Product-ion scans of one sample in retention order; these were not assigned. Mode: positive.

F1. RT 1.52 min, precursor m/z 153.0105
Peak m/z,I(rel)
78.974,8
78.996,37
79.020,41
90.950,7
90.980,11
97.008,100
100.998,12
101.014,27
101.042,7
104.960,5
105.001,14
105.986,7
107.943,5
108.990,5
109.010,21
110.018,30
122.969,7
123.009,36
123.976,6
134.983,6
137.927,4
138.946,10
138.999,13
140.980,24
141.016,37
141.988,6
142.018,5
143.000,6

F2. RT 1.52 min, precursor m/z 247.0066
Peak m/z,I(rel)
83.090,3
90.901,10
97.005,3
99.003,4
108.913,8
109.978,8
123.008,4
123.083,4
125.001,21
126.922,3
140.998,16
143.013,51
143.984,35
144.904,4
149.949,3
153.893,15
159.008,100
161.015,6
168.918,15
168.992,50
171.904,40
183.079,4
186.929,36
187.002,64
188.931,3
189.915,12

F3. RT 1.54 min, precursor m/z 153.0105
Peak m/z,I(rel)
78.997,30
79.022,15
87.906,9
88.992,8
90.949,5
90.982,7
97.008,100
100.995,8
101.011,11
104.994,11
108.990,28
109.010,10
109.150,6
110.019,20
118.022,6
118.983,8
122.966,8
123.009,13
124.989,6
125.009,5
132.017,5
134.094,8
139.003,23
140.981,24
141.016,21
141.986,12
143.000,5
143.965,4

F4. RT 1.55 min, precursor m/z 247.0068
Peak m/z,I(rel)
79.018,9
90.903,18
97.009,7
98.969,4
108.909,8
118.910,3
125.000,13
126.918,3
127.989,4
131.962,4
134.015,3
140.996,10
143.013,51
143.983,41
153.895,16
159.006,100
160.011,4
161.005,4
168.918,31
168.992,33
171.905,31
171.977,4
172.906,4
186.928,54
187.001,63
188.927,3
189.917,19
204.938,5

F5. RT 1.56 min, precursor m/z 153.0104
Peak m/z,I(rel)
77.018,5
78.996,39
88.991,4
92.007,5
97.008,100
98.013,4
100.943,4
101.014,16
104.996,5
108.989,21
109.012,10
110.015,3
114.004,5
115.022,3
122.968,8
123.010,18
123.975,11
126.991,5
132.015,4
137.975,4
139.000,9
140.980,29
141.017,18
142.008,4
143.022,3
143.981,5

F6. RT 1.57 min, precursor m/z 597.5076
Peak m/z,I(rel)
154.987,23
155.935,7
170.955,10
172.995,6
234.976,7
254.950,8
360.889,7
386.362,7
393.787,5
395.983,6
404.487,8
433.943,10
441.987,6
451.490,7
507.450,6
507.495,5
507.992,6
519.483,22
519.530,5
519.919,8
520.008,9
528.497,100
529.004,48
530.496,8
537.500,20
546.497,5
565.962,20
566.949,13

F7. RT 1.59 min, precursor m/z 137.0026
Peak m/z,I(rel)
76.998,8
77.987,25
78.104,4
86.003,32
86.991,51
87.109,6
89.977,4
91.000,4
91.985,4
94.939,3
95.008,100
95.999,58
96.122,3
97.009,16
99.004,3
99.990,4
104.015,40
105.012,3
106.998,4
109.986,4
116.006,19
117.159,5
125.010,10

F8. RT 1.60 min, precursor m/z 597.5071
Peak m/z,I(rel)
76.964,6
154.987,15
170.958,10
171.973,5
172.956,7
172.994,20
182.967,10
257.931,7
311.010,7
433.489,7
442.983,9
451.490,10
454.936,13
464.985,5
489.482,6
498.478,8
498.999,11
507.502,9
519.499,19
521.700,5
524.024,5
528.495,100
529.000,17
529.695,5
537.499,21
545.919,5
547.006,5
565.960,11

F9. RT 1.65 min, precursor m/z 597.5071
Peak m/z,I(rel)
136.974,5
152.945,14
154.985,21
155.934,5
170.959,16
177.985,5
250.921,5
321.934,6
376.335,8
412.130,7
431.947,6
433.963,5
442.497,8
453.975,6
454.934,5
472.493,9
498.513,8
499.215,7
507.495,9
519.486,46
519.987,5
527.478,6
528.498,100
528.997,22
536.488,8
537.502,12
546.959,6
565.963,16

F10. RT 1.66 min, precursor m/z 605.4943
Peak m/z,I(rel)
137.925,8
152.948,57
155.935,15
156.940,4
170.958,100
171.960,10
172.954,8
173.941,6
175.990,10
188.971,15
247.931,7
248.925,7
254.962,4
265.943,4
404.023,4
433.940,7
527.473,9
545.248,6
545.425,5
545.486,61
545.936,4
545.984,15
546.475,5
565.964,7
566.487,6
567.487,6
575.487,12
576.005,4

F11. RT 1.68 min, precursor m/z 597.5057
Peak m/z,I(rel)
136.975,5
152.948,5
154.990,7
170.956,11
193.955,3
341.939,4
395.485,10
441.495,5
442.486,6
451.492,12
472.496,3
481.983,4
490.026,7
498.492,11
507.504,7
508.009,4
516.504,4
519.500,9
520.494,5
526.367,4
528.490,100
528.993,12
529.502,6
535.765,4
537.513,10
538.000,6
545.984,4
565.951,5

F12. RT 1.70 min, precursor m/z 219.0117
Peak m/z,I(rel)
97.009,5
99.005,7
104.019,3
118.000,4
122.992,4
124.009,4
128.944,4
134.958,4
140.997,11
143.929,5
143.984,53
145.978,3
157.017,7
158.954,10
159.008,100
160.010,7
207.985,4
219.012,12

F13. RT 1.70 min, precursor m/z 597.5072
Peak m/z,I(rel)
71.002,4
95.009,9
152.948,8
154.986,5
166.027,4
170.937,6
176.968,5
245.941,5
247.933,11
266.911,4
417.183,5
433.946,5
442.501,4
451.490,11
456.670,5
498.490,5
507.504,16
519.392,8
519.496,33
519.739,9
521.183,4
528.495,100
528.996,29
529.507,9
537.501,15
545.382,6
545.967,5
565.925,4

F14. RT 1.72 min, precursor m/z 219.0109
Peak m/z,I(rel)
88.002,3
90.944,4
90.979,6
99.004,4
109.995,3
125.974,12
140.997,14
141.949,3
142.975,4
143.984,39
157.010,5
158.954,10
159.008,100
160.004,9
168.952,6
201.000,8
219.011,8

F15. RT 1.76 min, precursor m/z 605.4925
Peak m/z,I(rel)
95.009,5
120.971,6
137.924,15
150.952,10
152.948,47
153.947,8
155.937,20
168.964,5
169.958,5
170.958,100
172.946,6
185.948,8
188.969,18
221.051,6
247.933,8
299.936,6
321.920,6
489.483,11
527.480,20
536.479,17
545.485,66
545.992,18
546.447,7
546.491,18
565.964,16
575.490,12
575.991,5
576.478,6

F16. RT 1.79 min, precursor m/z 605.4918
Peak m/z,I(rel)
135.934,5
137.925,28
150.955,10
151.956,6
152.948,58
155.935,22
168.966,10
170.959,100
172.960,8
173.947,25
175.987,5
188.966,25
247.936,5
282.967,7
321.905,6
433.942,7
451.965,6
453.951,5
489.486,5
489.989,6
490.482,7
527.483,11
545.490,94
545.989,23
546.481,12
565.957,10
566.966,8
575.490,16

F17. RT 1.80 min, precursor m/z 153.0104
Peak m/z,I(rel)
78.995,83
79.019,8
88.991,5
92.998,7
93.984,4
96.897,7
97.008,100
101.012,8
104.959,8
104.996,38
106.975,6
108.937,6
108.960,7
108.989,11
109.014,24
110.019,11
112.008,8
119.014,4
122.969,14
123.010,37
123.976,8
127.972,6
132.016,13
137.019,10
139.002,22
140.982,23
141.016,22
141.989,30

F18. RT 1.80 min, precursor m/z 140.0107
Peak m/z,I(rel)
76.964,6
78.996,31
79.020,11
80.990,22
81.018,9
88.993,6
90.987,17
94.987,9
97.007,56
99.004,100
113.003,14
117.009,16
118.020,30
118.986,5
119.012,12
120.980,8
122.968,19
124.965,35
125.001,19
125.973,33
127.952,5

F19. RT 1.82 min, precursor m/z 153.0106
Peak m/z,I(rel)
70.957,7
76.964,10
78.995,55
79.020,23
90.948,6
92.009,6
97.009,100
101.016,6
101.069,7
104.991,5
105.965,11
105.994,6
114.995,14
115.017,11
118.018,23
118.983,5
120.984,7
123.010,11
123.979,8
132.013,16
137.024,15
139.001,14
140.980,23
141.016,61
141.987,13
142.995,7
143.018,6
150.966,5

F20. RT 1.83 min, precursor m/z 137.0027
Peak m/z,I(rel)
71.005,4
76.995,6
77.987,45
86.004,40
86.942,7
86.993,57
87.927,5
87.993,10
90.947,5
95.008,79
95.106,4
96.000,100
96.972,5
96.996,7
99.005,9
99.997,4
102.954,10
104.014,15
104.946,3
105.002,4
107.992,6
109.005,4
116.005,21
116.994,7
124.018,4
125.015,12

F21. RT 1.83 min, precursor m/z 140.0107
Peak m/z,I(rel)
78.014,8
78.994,12
79.019,16
87.996,12
88.995,18
95.012,26
97.007,100
99.000,60
104.956,15
108.975,12
108.992,7
110.011,51
110.983,9
115.018,9
116.966,12
117.012,10
118.997,19
122.021,11
122.970,11
124.964,25
125.003,7
125.955,5
126.950,8
140.008,12

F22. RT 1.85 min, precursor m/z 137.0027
Peak m/z,I(rel)
72.936,6
76.998,6
77.987,23
85.982,4
86.002,15
86.977,7
86.993,52
87.995,17
95.009,100
95.032,4
95.118,4
96.000,88
104.015,45
109.986,5
116.005,8
120.013,5
120.966,5
125.012,5

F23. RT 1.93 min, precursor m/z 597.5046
Peak m/z,I(rel)
94.998,6
106.055,5
150.057,4
154.987,9
168.976,4
172.991,4
247.893,5
250.736,4
319.937,11
346.962,4
362.931,4
372.975,5
451.491,7
453.948,7
498.491,7
498.739,4
499.492,5
507.476,6
519.492,25
519.987,9
528.497,100
528.704,5
529.000,17
529.495,16
537.499,6
545.961,8
546.956,5
565.961,12

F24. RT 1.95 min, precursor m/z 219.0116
Peak m/z,I(rel)
97.011,10
107.914,4
115.018,3
116.997,3
122.989,6
125.973,8
134.015,4
140.997,14
143.983,37
145.985,3
158.955,6
159.008,100
163.985,4
194.988,4
196.954,5
201.000,12
219.012,9

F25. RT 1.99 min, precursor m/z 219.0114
Peak m/z,I(rel)
95.008,5
96.997,4
99.000,3
109.929,3
119.010,7
122.993,6
140.997,19
143.933,14
143.984,54
144.952,3
145.975,7
158.955,21
159.009,100
160.010,3
161.992,8
176.978,4
201.003,3
216.981,4
219.008,9

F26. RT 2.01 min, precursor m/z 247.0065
Peak m/z,I(rel)
90.903,25
92.901,4
96.890,5
108.913,4
118.914,8
125.000,22
125.972,9
127.990,5
135.930,4
140.996,17
143.014,40
143.985,41
153.893,32
159.007,100
168.919,15
168.992,37
171.905,49
171.965,5
172.905,3
186.928,61
187.004,67
189.915,8
204.940,5

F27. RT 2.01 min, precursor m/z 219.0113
Peak m/z,I(rel)
79.018,4
97.007,4
99.005,4
108.010,5
117.021,5
122.986,5
123.979,4
125.974,7
134.958,3
141.008,6
142.974,3
143.929,13
143.984,41
145.980,3
157.012,4
158.950,7
159.008,100
160.944,4
164.967,3
169.952,4
174.949,4
178.052,5
201.003,7
219.010,3

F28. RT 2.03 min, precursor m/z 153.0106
Peak m/z,I(rel)
74.927,6
78.997,26
79.018,8
88.990,8
90.981,7
97.007,100
100.008,6
101.014,20
101.115,7
104.994,15
105.999,4
106.971,5
108.992,9
109.011,9
110.021,39
111.021,5
118.015,12
122.966,13
123.010,39
124.987,6
127.007,7
132.015,7
135.950,4
139.002,8
140.008,4
140.979,64
141.015,40
141.990,17

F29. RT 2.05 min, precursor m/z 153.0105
Peak m/z,I(rel)
74.930,5
76.961,3
78.996,28
79.018,9
88.964,4
88.992,11
97.008,100
99.013,8
101.012,25
104.988,8
106.959,3
106.974,6
107.984,6
108.988,5
109.011,10
110.019,22
113.993,7
118.024,6
122.970,8
123.009,15
124.946,6
132.017,4
139.000,9
140.981,14
141.018,33
141.991,11
143.965,3
150.951,8

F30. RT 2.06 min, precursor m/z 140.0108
Peak m/z,I(rel)
76.952,10
78.996,41
88.000,6
88.995,9
90.985,9
97.007,100
99.002,93
100.995,7
101.991,8
106.992,9
109.977,7
110.010,34
117.012,20
122.967,8
122.989,7
124.938,6
124.965,38
125.976,7
129.956,8

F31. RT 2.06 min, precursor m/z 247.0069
Peak m/z,I(rel)
81.033,3
87.905,5
90.903,19
97.008,4
99.005,6
108.914,8
109.977,6
123.082,4
125.003,32
125.972,6
126.928,10
140.995,20
143.012,58
143.982,24
144.014,4
153.895,30
159.009,100
168.919,33
168.992,45
171.906,26
171.979,7
186.929,80
187.003,77
187.138,3
187.929,5
188.006,3
189.914,10
204.938,7

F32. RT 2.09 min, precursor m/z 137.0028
Peak m/z,I(rel)
76.995,5
77.986,21
86.003,17
86.928,3
86.992,75
94.987,4
95.008,100
95.048,5
95.999,95
97.000,8
99.004,10
100.937,3
104.013,36
105.981,9
107.005,5
116.007,12
118.947,4
125.010,5
127.042,7

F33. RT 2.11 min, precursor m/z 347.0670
Peak m/z,I(rel)
91.054,16
95.049,22
98.977,80
107.049,33
116.986,14
134.995,15
135.044,31
137.026,95
138.028,15
147.037,12
153.009,20
158.994,15
176.992,36
195.001,47
203.024,15
209.012,10
210.994,25
213.012,11
229.005,25
247.014,100
248.016,11
253.001,16
255.004,11
265.024,15
269.026,14
271.011,41
289.017,58
307.017,11

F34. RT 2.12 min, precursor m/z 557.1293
Peak m/z,I(rel)
91.038,6
97.029,12
105.034,7
107.049,8
127.035,9
135.042,13
137.026,100
137.061,7
145.053,15
154.031,6
159.006,11
165.051,10
178.997,6
203.024,8
219.017,13
228.999,13
237.026,10
247.016,34
257.049,9
279.019,9
281.057,10
289.020,8
297.020,11
309.097,6
405.054,6
423.065,11
479.207,11
549.222,8

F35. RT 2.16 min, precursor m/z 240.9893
Peak m/z,I(rel)
71.952,7
79.019,5
84.959,100
91.052,3
93.049,6
99.027,5
102.970,16
104.972,4
120.983,9
134.039,4
134.981,9
140.013,6
148.964,5
150.979,5
152.993,3
154.988,4
162.974,24
163.009,3
171.004,5
180.985,32
184.010,4
185.051,3
189.081,3
198.998,10
223.020,4

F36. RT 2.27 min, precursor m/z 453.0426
Peak m/z,I(rel)
105.046,3
134.966,5
152.953,4
164.013,5
171.001,3
175.006,17
193.013,8
201.094,3
211.027,20
218.987,7
229.039,33
237.006,11
247.049,9
255.017,48
271.034,4
272.757,3
273.030,57
274.035,4
289.046,6
297.012,10
297.052,4
315.021,100
316.022,9
333.027,26
375.021,5

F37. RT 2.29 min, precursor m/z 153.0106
Peak m/z,I(rel)
78.996,23
83.991,6
85.914,10
88.993,6
91.990,7
97.006,100
100.007,5
101.015,8
104.995,20
106.974,7
108.989,15
110.019,28
118.016,26
118.985,5
120.025,7
120.992,8
122.944,7
122.973,8
123.006,20
132.013,12
132.063,6
137.975,6
139.001,23
140.962,6
140.976,12
141.016,36
141.993,6
143.965,7

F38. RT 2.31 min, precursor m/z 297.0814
Peak m/z,I(rel)
79.015,3
142.976,5
155.063,3
157.067,8
158.970,8
168.961,3
175.078,9
176.982,36
185.062,100
186.063,4
187.080,5
194.992,12
200.084,39
206.977,3
218.977,13
236.986,94
238.971,4

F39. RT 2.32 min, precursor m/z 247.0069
Peak m/z,I(rel)
90.903,17
108.914,9
125.001,23
125.971,7
126.923,4
127.991,6
140.996,14
143.013,72
143.983,42
153.896,29
159.008,100
168.917,30
168.993,40
171.905,70
171.977,4
186.927,53
187.003,62
187.930,3
188.003,4
189.918,19
204.938,5

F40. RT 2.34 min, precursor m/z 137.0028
Peak m/z,I(rel)
76.998,6
77.987,30
78.012,4
78.988,7
80.012,6
86.002,26
86.992,93
87.998,16
90.925,3
95.010,100
95.999,70
97.002,12
99.003,3
100.980,5
102.955,6
104.014,46
108.003,4
116.006,15
117.008,4
118.017,4
118.949,5
125.010,5

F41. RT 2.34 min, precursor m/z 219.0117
Peak m/z,I(rel)
75.094,3
78.997,4
97.004,3
99.130,5
105.071,3
122.988,4
125.975,5
126.026,4
126.964,3
130.079,4
132.830,4
140.996,10
143.984,33
153.928,6
158.951,12
159.008,100
160.997,4
200.997,3
201.155,4
219.013,14

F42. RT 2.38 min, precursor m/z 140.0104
Peak m/z,I(rel)
78.998,31
80.989,28
88.993,11
89.995,6
90.990,4
97.007,100
99.004,84
106.951,4
110.010,14
115.017,9
117.014,10
118.992,6
122.983,4
124.964,33
125.003,14
125.979,7

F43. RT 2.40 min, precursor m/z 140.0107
Peak m/z,I(rel)
76.964,7
78.980,8
78.997,56
80.990,5
88.000,7
88.990,31
89.992,8
94.973,9
96.972,10
97.007,100
98.003,8
99.004,69
106.952,6
110.008,7
117.013,5
118.980,6
118.997,6
124.966,29
125.000,27
125.953,7
129.964,8
131.992,17

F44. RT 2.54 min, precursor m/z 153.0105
Peak m/z,I(rel)
74.932,5
78.996,48
79.021,13
88.990,12
90.980,10
91.949,5
97.008,100
104.996,10
106.965,7
106.977,8
108.992,31
109.013,10
110.019,15
114.004,7
115.016,8
118.017,6
120.023,9
122.975,7
123.009,10
123.977,5
123.997,5
124.983,6
132.016,6
139.001,22
140.979,27
141.017,48
148.986,4
150.962,8

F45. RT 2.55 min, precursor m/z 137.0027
Peak m/z,I(rel)
76.997,7
77.988,21
79.021,5
86.002,37
86.917,3
86.992,62
87.928,8
87.964,3
87.999,6
95.009,100
96.000,98
97.000,12
99.005,7
102.955,4
104.014,73
107.002,6
116.007,25

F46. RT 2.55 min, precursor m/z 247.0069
Peak m/z,I(rel)
79.020,7
90.902,11
99.005,4
108.914,7
125.002,32
125.972,11
127.987,3
140.997,27
143.012,45
143.984,25
145.010,7
153.894,27
159.008,100
160.011,6
168.918,23
168.992,47
171.905,38
171.981,7
173.904,7
186.928,48
187.002,72
187.940,5
189.913,8
204.942,7

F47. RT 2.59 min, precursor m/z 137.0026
Peak m/z,I(rel)
69.980,3
74.981,4
76.997,8
77.988,51
78.009,3
78.993,6
86.003,28
86.992,73
88.002,8
95.009,100
95.998,68
97.004,8
97.997,3
99.004,5
100.014,3
104.014,55
105.003,4
108.010,11
116.007,13
125.013,14

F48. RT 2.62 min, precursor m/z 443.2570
Peak m/z,I(rel)
79.051,20
81.033,9
93.069,16
95.088,32
97.064,20
129.069,12
130.063,11
131.070,12
133.100,13
144.081,90
146.062,9
154.064,13
156.081,9
157.082,10
158.097,60
168.084,46
169.076,35
170.098,14
180.078,10
184.113,9
188.067,19
196.118,10
214.089,39
215.083,38
231.115,43
370.243,14
425.247,20
443.255,100

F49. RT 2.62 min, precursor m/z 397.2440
Peak m/z,I(rel)
79.021,57
81.034,11
81.069,13
91.057,16
93.074,11
121.103,12
138.069,12
140.069,38
141.074,17
145.097,8
148.086,9
155.050,11
165.112,8
183.087,9
190.098,14
223.053,13
250.074,11
255.209,32
259.085,12
276.151,10
285.129,14
295.036,13
301.226,9
317.169,9
337.100,9
344.162,11
357.124,9
397.240,100

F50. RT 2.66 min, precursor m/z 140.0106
Peak m/z,I(rel)
76.962,9
78.954,8
78.992,23
80.993,32
83.939,8
87.996,10
88.993,6
89.999,15
95.012,10
95.965,11
97.007,100
99.003,72
102.972,5
102.997,6
105.009,11
106.993,6
108.961,10
108.994,13
110.007,8
111.007,14
122.967,8
123.978,7
124.963,15
125.973,6
137.943,5

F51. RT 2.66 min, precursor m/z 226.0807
Peak m/z,I(rel)
79.053,18
88.936,15
92.037,13
93.071,30
95.008,22
98.978,18
104.006,16
105.046,31
107.081,13
124.019,12
124.993,10
131.083,12
134.978,100
139.002,15
140.012,9
152.989,95
154.066,11
161.013,28
167.041,11
171.001,32
179.010,18
183.029,13
187.026,14
189.020,21
196.076,14
197.008,30
201.023,13
205.083,20

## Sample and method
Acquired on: Maxis II HD Bruker q-TOF
Sample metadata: run type: standard
Data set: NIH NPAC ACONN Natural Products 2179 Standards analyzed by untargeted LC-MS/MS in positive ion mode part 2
